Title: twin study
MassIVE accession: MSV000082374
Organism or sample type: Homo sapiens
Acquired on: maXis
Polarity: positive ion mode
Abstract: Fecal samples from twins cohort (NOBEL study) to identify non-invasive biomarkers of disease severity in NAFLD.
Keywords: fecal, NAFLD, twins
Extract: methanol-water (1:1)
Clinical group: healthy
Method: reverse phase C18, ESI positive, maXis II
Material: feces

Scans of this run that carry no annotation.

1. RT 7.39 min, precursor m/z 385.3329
strong (>30%): 265.253 103.073 121.101 247.243 83.085 135.118
medium (5-30%): 227.204 75.045 109.099 266.256 151.145 283.266 99.120 123.116 167.181 185.148 98.103 163.147 199.168 95.087 86.095 96.089

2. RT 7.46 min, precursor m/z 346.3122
strong (>30%): 346.308
medium (5-30%): 138.088 237.064 124.105 166.128 164.100 261.189 152.109 140.114 135.085 90.054 95.086 95.049 134.096 123.111 187.148 150.092 262.212
weak (<5%): 344.223

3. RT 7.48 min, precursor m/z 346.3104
strong (>30%): 346.313
medium (5-30%): 145.102 86.097 112.074 182.098 79.053 83.084 110.095 187.113 81.070 117.070 153.114 178.125 137.068
weak (<5%): 123.100 310.206

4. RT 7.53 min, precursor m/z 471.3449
strong (>30%): 471.344
medium (5-30%): 469.363
weak (<5%): 160.077 469.310 223.100 341.150 469.276 130.048 194.035 197.087 161.131 171.116 159.948 189.106 344.183 289.281 106.072 183.092 347.354 139.077 186.061 271.206

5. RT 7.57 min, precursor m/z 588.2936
strong (>30%): 301.155
medium (5-30%): 288.146 588.296 302.156 299.140 213.104 273.161 242.146 286.131
weak (<5%): 185.106 241.133 229.138 289.151 151.074 213.140 273.123 274.127 227.118 416.370 303.159 81.069 271.106

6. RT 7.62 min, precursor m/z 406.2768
strong (>30%): 126.038 406.277
medium (5-30%): 179.106 109.098 151.076 145.096 123.117 195.060 323.179 361.282 402.354 131.083 98.008 161.131 217.129 283.239 166.167 359.359 389.322 187.157 197.121 214.094

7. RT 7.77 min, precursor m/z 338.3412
strong (>30%): 338.346 282.279
medium (5-30%): 85.100 99.125 139.154 303.202 112.938 219.140 254.292 111.079 95.087 263.117 279.097 255.190 299.304 317.289 81.069 128.106 202.012 189.152 282.936 299.291

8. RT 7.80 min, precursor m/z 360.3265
strong (>30%): 360.325
medium (5-30%): 98.061 165.112 201.164 133.077 135.117 107.084
weak (<5%): 218.862 81.036 104.995 164.105 263.196 95.048 152.105 332.339 124.075

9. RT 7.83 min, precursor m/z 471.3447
strong (>30%): 471.343
medium (5-30%): 361.191 329.652 109.063 305.150 417.262 92.059 435.317 469.178 249.068 306.113 122.092 160.117 361.220 97.097 93.069 212.138 303.251 410.378 199.090 181.098 285.212

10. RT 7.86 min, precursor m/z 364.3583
strong (>30%): 364.357
medium (5-30%): 121.114 303.116 362.238 109.066 125.132 181.084 259.167 150.027 177.090 146.104 362.268 195.109 303.030 349.280 362.339
weak (<5%): 129.116

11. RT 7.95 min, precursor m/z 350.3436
strong (>30%): 350.346
medium (5-30%): 86.099 112.076 133.085 123.070 222.088 113.060 160.121 282.844 150.119 137.104 348.415 348.288

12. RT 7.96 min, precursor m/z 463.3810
strong (>30%): 463.378 445.369 139.074
medium (5-30%): 319.297 446.370 177.090 127.074 417.373 151.075 347.327 193.196 427.352 95.084
weak (<5%): 415.378 301.290 125.059 151.096 455.334 137.055 168.104 205.152 321.189
